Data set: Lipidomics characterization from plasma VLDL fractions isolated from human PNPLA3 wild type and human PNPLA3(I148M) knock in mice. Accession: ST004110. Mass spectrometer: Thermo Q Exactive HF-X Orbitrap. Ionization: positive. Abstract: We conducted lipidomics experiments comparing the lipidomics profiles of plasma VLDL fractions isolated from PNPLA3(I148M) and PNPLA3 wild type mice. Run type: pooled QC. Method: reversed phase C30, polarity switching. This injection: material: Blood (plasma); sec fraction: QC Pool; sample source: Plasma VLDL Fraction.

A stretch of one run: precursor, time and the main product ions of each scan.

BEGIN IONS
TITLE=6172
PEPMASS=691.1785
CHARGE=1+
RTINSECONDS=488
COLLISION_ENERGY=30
73.0472 86
87.1009 67
91.0577 100
139.9584 75
223.0633 86
260.2448 81
283.2629 84
301.0586 93
407.1068 75
429.3576 81
END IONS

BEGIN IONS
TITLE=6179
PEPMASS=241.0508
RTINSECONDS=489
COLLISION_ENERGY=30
162.9924 42
177.0080 80
181.0849 18
213.8946 74
241.0500 100
END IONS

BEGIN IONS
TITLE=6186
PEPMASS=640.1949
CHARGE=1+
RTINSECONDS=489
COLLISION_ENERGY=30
177.8977 35
200.2416 36
223.0635 95
225.0426 54
285.0101 41
299.0613 100
360.6915 36
383.1009 47
404.8866 43
556.7625 40
END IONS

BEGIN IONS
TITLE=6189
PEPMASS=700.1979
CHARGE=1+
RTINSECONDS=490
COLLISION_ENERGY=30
68.9104 40
105.0702 100
299.0633 49
355.0695 96
385.3294 67
430.1785 44
438.6948 43
511.1731 42
609.6359 42
694.3663 49
END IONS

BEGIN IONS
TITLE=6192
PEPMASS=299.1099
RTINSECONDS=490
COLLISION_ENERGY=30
52.9016 30
79.9949 37
111.0918 53
111.9339 37
154.0456 41
179.1439 36
299.1093 100
END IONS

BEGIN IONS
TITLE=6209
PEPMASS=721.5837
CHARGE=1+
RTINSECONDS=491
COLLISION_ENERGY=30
84.9737 35
89.0153 34
152.1499 32
296.1602 27
301.2849 29
350.8992 29
480.4858 36
511.8939 31
672.8530 37
721.5812 100
END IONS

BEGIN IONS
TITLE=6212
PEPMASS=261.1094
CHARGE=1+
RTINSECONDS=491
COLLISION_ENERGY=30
60.9939 2
62.9822 2
133.1120 3
211.9941 7
212.0063 16
225.2172 2
261.1091 100
END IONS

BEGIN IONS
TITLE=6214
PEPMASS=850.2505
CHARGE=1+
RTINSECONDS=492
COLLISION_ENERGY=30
73.0473 49
91.0577 70
167.0551 22
213.9482 32
223.0633 34
225.0425 17
285.0092 64
299.0612 63
355.0696 100
359.0279 54
END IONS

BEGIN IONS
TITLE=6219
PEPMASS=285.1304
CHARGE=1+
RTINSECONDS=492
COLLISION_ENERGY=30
97.0762 63
189.1019 37
201.0363 35
212.2070 100
243.0834 81
268.9770 27
285.1308 60
END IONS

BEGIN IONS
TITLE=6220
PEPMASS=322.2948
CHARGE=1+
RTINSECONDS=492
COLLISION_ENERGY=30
57.0705 17
74.8741 15
85.1019 18
89.0601 52
116.0691 17
151.0961 27
161.8935 17
255.8843 17
281.0518 22
299.0610 100
END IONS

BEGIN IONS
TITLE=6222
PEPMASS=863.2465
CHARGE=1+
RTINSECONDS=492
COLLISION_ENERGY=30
61.0923 77
76.9471 81
77.9042 78
132.9594 87
262.9404 79
275.1469 90
652.2419 97
701.0228 98
772.4331 100
787.1707 87
END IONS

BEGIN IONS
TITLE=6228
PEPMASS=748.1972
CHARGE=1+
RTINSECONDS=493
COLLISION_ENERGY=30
73.0472 84
89.0601 95
91.0576 100
133.0856 57
285.0088 86
299.0623 74
355.0703 64
384.3252 91
385.3286 91
699.1509 56
END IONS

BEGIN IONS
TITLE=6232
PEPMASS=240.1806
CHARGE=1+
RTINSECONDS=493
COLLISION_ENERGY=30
62.9804 32
77.0737 33
85.9072 36
89.0601 100
END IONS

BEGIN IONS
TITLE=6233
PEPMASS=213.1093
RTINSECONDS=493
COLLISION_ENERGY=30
76.9800 10
88.0761 20
111.0682 11
162.9920 15
182.9331 13
204.0087 11
210.2440 12
210.9663 100
210.9786 20
213.1110 33
END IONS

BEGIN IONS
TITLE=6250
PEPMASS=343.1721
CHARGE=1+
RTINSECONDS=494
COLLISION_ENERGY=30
105.0339 53
161.8572 20
163.0753 100
186.8731 20
211.0937 22
241.0678 37
283.1150 33
301.0585 46
301.1265 35
343.1717 56
END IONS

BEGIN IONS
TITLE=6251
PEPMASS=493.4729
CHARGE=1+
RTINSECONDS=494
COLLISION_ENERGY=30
63.9826 6
69.0453 52
75.0189 8
81.1084 8
207.9575 7
493.4724 100
END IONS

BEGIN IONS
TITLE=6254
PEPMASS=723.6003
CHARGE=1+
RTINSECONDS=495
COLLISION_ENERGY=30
51.0144 2
55.8929 2
166.1022 2
174.8432 2
213.1032 2
567.8995 3
723.5997 100
END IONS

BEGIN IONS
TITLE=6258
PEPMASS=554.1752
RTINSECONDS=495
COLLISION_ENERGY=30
60.0912 18
75.9048 15
81.0530 13
208.8504 16
210.2566 22
210.2685 100
314.7472 13
355.0693 19
429.4379 15
END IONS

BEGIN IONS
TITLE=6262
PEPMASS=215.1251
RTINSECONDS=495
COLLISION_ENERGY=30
99.0416 13
165.1436 7
177.8089 6
215.1252 100
END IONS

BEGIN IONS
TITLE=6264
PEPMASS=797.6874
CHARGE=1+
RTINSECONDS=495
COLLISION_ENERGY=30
58.0573 6
97.0762 100
171.0043 6
196.2013 7
211.8463 6
215.1572 6
215.1691 6
442.8535 9
699.3044 6
END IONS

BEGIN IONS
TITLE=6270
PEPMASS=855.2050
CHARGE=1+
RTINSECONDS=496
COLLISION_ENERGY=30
91.0576 100
102.9961 48
103.0571 48
256.8537 48
292.2267 48
314.7532 44
358.0657 66
524.0514 53
699.9962 75
END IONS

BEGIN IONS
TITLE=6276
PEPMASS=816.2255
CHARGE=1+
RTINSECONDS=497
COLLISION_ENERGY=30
58.0658 100
91.0577 52
116.1072 87
167.0553 84
184.0734 56
239.0945 47
263.0578 52
285.0079 59
299.0610 49
383.0797 48
END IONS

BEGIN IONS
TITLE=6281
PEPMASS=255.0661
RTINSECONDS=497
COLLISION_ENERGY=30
121.9660 60
123.9644 54
128.8647 40
146.9800 19
177.0081 95
187.9015 63
191.0238 32
214.1332 90
231.8914 38
255.0662 100
END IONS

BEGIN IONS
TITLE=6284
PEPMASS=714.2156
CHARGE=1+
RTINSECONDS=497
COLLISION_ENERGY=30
76.8891 13
211.9480 100
211.9600 27
251.1409 15
523.1274 18
578.4039 16
614.4487 19
646.8981 17
END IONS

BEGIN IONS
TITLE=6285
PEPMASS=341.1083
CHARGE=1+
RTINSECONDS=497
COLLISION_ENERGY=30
84.0107 4
95.9484 4
281.0512 17
299.0610 100
END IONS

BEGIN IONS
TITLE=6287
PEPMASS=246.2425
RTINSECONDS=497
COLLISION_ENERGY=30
67.0663 5
84.9601 15
106.9987 5
246.2421 100
END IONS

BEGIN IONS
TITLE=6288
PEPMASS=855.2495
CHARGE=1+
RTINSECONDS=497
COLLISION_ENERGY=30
73.0472 77
91.0576 100
168.0154 52
299.1953 63
326.8429 53
358.0731 53
375.8868 54
467.4038 55
699.8349 83
849.2792 63
END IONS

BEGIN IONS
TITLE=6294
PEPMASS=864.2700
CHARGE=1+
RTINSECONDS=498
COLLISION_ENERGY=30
73.0040 54
89.0602 94
92.0817 53
133.0857 100
225.8850 63
316.7531 53
609.2802 54
707.2633 57
735.0815 65
862.5812 55
END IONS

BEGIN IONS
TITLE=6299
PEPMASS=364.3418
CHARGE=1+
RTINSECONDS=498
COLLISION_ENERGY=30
57.9925 35
81.9018 42
83.8858 43
85.9069 41
89.0602 100
102.9542 39
133.1561 39
222.7701 41
END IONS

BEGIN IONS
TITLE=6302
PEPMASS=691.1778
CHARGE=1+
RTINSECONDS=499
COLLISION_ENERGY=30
73.0473 47
91.0577 100
223.0629 47
225.0596 59
287.0065 59
300.0611 51
301.0577 75
302.0580 89
357.0659 73
358.0674 77
END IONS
